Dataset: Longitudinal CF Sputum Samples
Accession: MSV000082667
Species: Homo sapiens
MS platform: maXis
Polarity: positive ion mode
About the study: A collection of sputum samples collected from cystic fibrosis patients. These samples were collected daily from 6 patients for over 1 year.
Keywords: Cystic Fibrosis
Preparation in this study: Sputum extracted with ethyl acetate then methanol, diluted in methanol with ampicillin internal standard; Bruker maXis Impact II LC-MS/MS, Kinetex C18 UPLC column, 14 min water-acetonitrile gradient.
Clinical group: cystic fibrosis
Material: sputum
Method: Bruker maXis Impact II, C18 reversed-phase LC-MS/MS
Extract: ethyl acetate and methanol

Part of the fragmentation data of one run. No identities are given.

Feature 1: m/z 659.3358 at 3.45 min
343.1623 27
299.1686 20
298.1404 20
245.1140 18
242.1463 16
235.1091 24
230.0764 100
215.1379 21
213.0859 16
213.0530 16
202.0818 23
201.1235 17
187.1053 16
129.0979 23
120.0753 18
110.0676 19
86.0929 56
70.0604 28

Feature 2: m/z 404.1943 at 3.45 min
336.2049 15
235.1162 24
170.0639 13
167.0791 18
166.0825 21
165.0529 24
159.0902 20
143.1152 20
136.0730 100
129.0996 36
120.0777 89
116.0659 14
110.0678 80
102.0505 24
86.0922 52
84.0757 38
84.0404 30
70.0598 21

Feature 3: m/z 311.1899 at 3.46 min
236.1223 9
235.1182 55
227.1123 9
219.0871 6
209.1018 16
207.1234 26
181.1071 18
166.0587 29
162.1010 13
157.1317 29
136.0732 11
129.0989 12
120.0788 9
111.0720 9
110.0677 100
87.0943 7
86.0918 54
70.0603 16

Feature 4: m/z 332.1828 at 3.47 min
271.1769 18
257.0967 14
232.1390 68
215.0791 20
197.1013 18
173.1255 12
136.0757 15
130.0625 15
129.0996 31
120.0774 100
116.0679 19
112.0844 11
110.0676 15
102.0515 10
86.0920 37
84.0766 16
72.0752 10
70.0600 22

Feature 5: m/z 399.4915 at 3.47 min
385.2186 14
313.2357 13
271.1784 18
253.1632 28
201.1222 12
175.1197 30
169.0938 22
143.1159 18
141.1016 14
136.0737 20
129.0992 64
120.0765 37
110.0674 25
101.0656 13
86.0924 100
84.0763 32
84.0397 31
70.0604 29

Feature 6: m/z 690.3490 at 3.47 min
506.2342 18
436.1950 21
435.1898 100
268.1300 32
256.1633 16
251.1061 36
226.1177 21
215.1383 18
195.0878 34
189.0822 21
185.1287 36
157.1310 16
157.0959 17
136.0723 30
129.0995 34
120.0797 19
86.0916 20
70.0604 46

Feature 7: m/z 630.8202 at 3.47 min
342.1297 17
266.1158 22
244.0933 23
243.1333 21
230.1149 16
216.1407 19
215.1396 100
213.0874 15
203.1018 21
197.1270 19
187.1036 24
166.0855 21
136.0730 30
129.0995 30
110.0686 31
101.0681 21
86.0922 44
70.0598 35

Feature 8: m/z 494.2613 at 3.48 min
399.2379 35
364.1548 18
286.1500 19
268.1404 34
251.1115 22
228.1326 29
226.1171 18
200.1398 20
183.1089 19
166.0831 29
136.0730 60
129.0989 48
120.0773 58
110.0668 41
86.0918 100
84.0765 21
84.0396 24
70.0603 28

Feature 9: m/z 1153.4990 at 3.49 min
1153.4969 100
1135.4774 9
989.4283 9
988.4202 16
941.3425 28
861.3643 10
860.3617 27
842.3541 12
739.2863 10
731.3247 14
713.3066 9
648.2123 12
645.2962 9
644.2887 20
574.2141 8
432.1362 25
294.1468 17
213.1581 9

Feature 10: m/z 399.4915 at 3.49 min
337.1977 25
253.1646 15
252.1103 34
224.1142 18
178.1345 12
169.0929 11
167.0879 15
143.1166 12
136.0729 17
129.0995 41
120.0777 36
115.0829 11
112.0851 10
110.0676 100
86.0922 95
84.0766 27
84.0392 17
70.0600 17

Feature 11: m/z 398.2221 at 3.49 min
365.1920 14
337.1999 22
252.1073 42
224.1158 16
175.1187 12
169.0976 14
167.0899 20
141.0970 12
136.0737 12
129.0998 45
120.0774 23
116.0670 11
110.0686 78
102.0503 12
86.0919 100
84.0769 24
84.0398 11
70.0593 26

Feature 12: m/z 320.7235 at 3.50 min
302.1916 10
301.1866 38
245.1698 6
244.1659 37
226.1523 11
199.1801 12
171.1092 6
155.0785 19
147.1088 8
130.0839 15
129.0982 24
127.0825 20
120.0777 21
115.0853 5
87.0936 7
86.0919 100
84.0778 19
70.0600 16

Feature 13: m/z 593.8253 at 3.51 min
483.3263 22
455.3332 31
370.2438 23
342.2501 27
312.1328 19
230.1143 26
229.1179 100
212.1021 19
197.1633 21
183.1107 62
129.0997 80
120.0774 20
118.0830 32
102.0502 29
101.0674 45
86.0916 45
84.0765 78
84.0395 52

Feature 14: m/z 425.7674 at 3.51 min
271.1765 8
242.1486 24
229.1546 21
223.1539 27
215.1386 12
214.1535 9
197.1272 8
178.1326 13
175.1175 12
173.1264 9
157.1315 8
129.0991 9
120.0781 11
111.0687 7
110.0671 100
86.0923 39
84.0753 9
70.0604 11

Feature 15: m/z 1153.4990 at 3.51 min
1153.4973 100
1136.4755 10
1135.4971 9
989.4203 9
988.4130 21
942.3451 11
941.3416 20
860.3640 26
842.3510 12
731.3258 12
648.2104 13
645.3041 10
644.2902 24
561.1801 9
432.1402 15
366.1369 10
294.1450 17
204.0851 12

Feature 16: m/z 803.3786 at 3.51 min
686.2979 45
668.2890 71
573.2151 44
555.2068 83
537.1928 31
472.2779 45
424.2206 44
415.2559 100
371.1207 40
337.1883 32
329.1447 34
311.1372 68
298.1767 33
245.0777 40
242.1121 42
224.1033 32
185.0911 37
155.0791 29

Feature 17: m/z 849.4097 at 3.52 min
849.4087 100
831.4012 6
718.3145 7
661.2914 10
639.3093 10
621.2977 6
560.2475 17
503.2534 14
502.2515 55
484.2404 10
371.1569 7
349.1703 11
348.1672 59
320.1720 17
314.1345 10
290.1720 8
213.0865 13
110.0671 28

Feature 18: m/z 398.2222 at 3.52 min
365.1940 15
337.1968 25
252.1100 45
234.0984 18
224.1122 18
201.1202 14
178.1324 14
167.0928 16
141.0993 12
136.0722 14
129.0999 35
120.0774 36
110.0679 100
86.0919 93
84.0763 22
84.0403 28
72.0757 14
70.0602 16

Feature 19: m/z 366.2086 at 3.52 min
298.1550 20
270.1607 11
227.0995 12
223.1555 14
217.1173 54
199.1079 21
197.0978 11
173.1259 100
170.0586 48
159.0900 64
136.0689 11
129.0988 81
120.0776 74
110.0671 63
86.0924 74
84.0777 52
72.0756 16
70.0595 45

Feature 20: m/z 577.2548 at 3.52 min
338.2012 29
277.1197 29
231.0978 32
229.1167 44
215.1382 31
203.1025 96
201.1227 86
185.1623 71
166.0841 42
136.0732 33
129.0995 62
120.0771 100
110.0680 40
102.0511 37
101.0665 37
86.0920 86
84.0389 34
70.0599 57

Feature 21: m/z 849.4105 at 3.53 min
849.4091 100
831.4001 7
661.2963 10
639.3087 9
561.2511 7
560.2460 23
503.2565 16
502.2511 62
484.2408 12
371.1582 8
349.1706 15
348.1676 77
320.1723 27
314.1344 17
290.1719 11
235.1186 6
213.0863 17
110.0678 49

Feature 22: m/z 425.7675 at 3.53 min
361.1998 7
348.1697 6
271.1761 6
251.1504 14
242.1502 13
229.1563 7
223.1562 25
215.1403 6
214.1536 9
197.1283 7
178.1329 14
175.1167 15
136.0730 7
120.0784 7
111.0694 8
110.0679 100
86.0919 29
70.0589 9

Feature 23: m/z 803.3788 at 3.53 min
803.3742 45
686.3035 38
668.2860 69
640.2935 35
555.2054 71
472.2772 35
424.2188 70
415.2555 100
371.1187 44
355.1989 34
329.1464 36
311.1350 74
280.1664 40
245.0775 54
242.1133 38
224.1013 51
185.0912 43
70.0598 33

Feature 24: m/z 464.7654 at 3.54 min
454.2438 23
385.2150 28
253.1642 38
215.1388 18
187.1414 21
166.0834 26
143.1160 38
136.0740 35
132.0991 44
129.0986 54
120.0782 69
110.0672 21
102.0532 27
101.0668 24
86.0920 100
84.0759 33
84.0399 44
70.0591 25

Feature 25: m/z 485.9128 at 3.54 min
436.2686 17
417.7437 17
226.0813 18
201.1232 31
197.1267 16
166.0845 48
159.0874 24
132.0759 29
129.0995 55
120.0778 100
110.0674 73
102.0512 41
101.0664 23
87.0499 17
86.0914 61
84.0760 31
84.0403 39
70.0597 30

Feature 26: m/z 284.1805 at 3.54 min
271.1743 12
251.1517 34
233.1355 6
223.1532 65
178.1335 28
175.1183 29
158.0901 14
157.1319 18
138.0641 9
129.1006 7
120.0767 9
116.0666 12
111.0692 7
110.0673 100
86.0915 47
84.0768 8
84.0395 22
70.0608 8

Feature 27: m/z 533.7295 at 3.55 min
531.2749 32
530.2730 32
273.1365 37
268.1407 45
240.1372 37
175.0891 28
170.0582 44
169.0741 55
159.0907 68
136.0733 27
130.0634 58
129.0994 100
120.0780 62
116.0673 36
110.0668 42
86.0916 53
84.0763 47
70.0603 46

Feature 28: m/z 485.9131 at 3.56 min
244.0911 36
235.1082 29
226.0821 25
215.1366 28
201.1235 51
166.0845 41
136.0735 24
133.0571 58
132.0988 25
132.0741 40
129.0996 90
120.0767 100
110.0678 62
102.0518 30
86.0920 92
84.0764 37
84.0401 46
70.0592 32

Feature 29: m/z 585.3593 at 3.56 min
585.3625 100
439.2556 22
338.2064 13
249.1627 13
248.1608 86
230.1500 21
215.1375 18
200.1378 18
199.1070 16
197.1273 31
147.1106 37
136.0722 21
129.1000 68
116.0674 26
110.0680 40
86.0922 74
84.0764 21
70.0598 17

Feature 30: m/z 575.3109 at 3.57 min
447.1902 22
395.1579 17
284.1220 30
248.1612 19
229.1530 17
229.1167 16
215.1375 30
201.1219 46
187.1427 100
181.0973 17
136.0730 46
129.0996 35
120.0775 30
102.0510 21
101.0671 35
86.0926 37
84.0406 17
70.0590 18
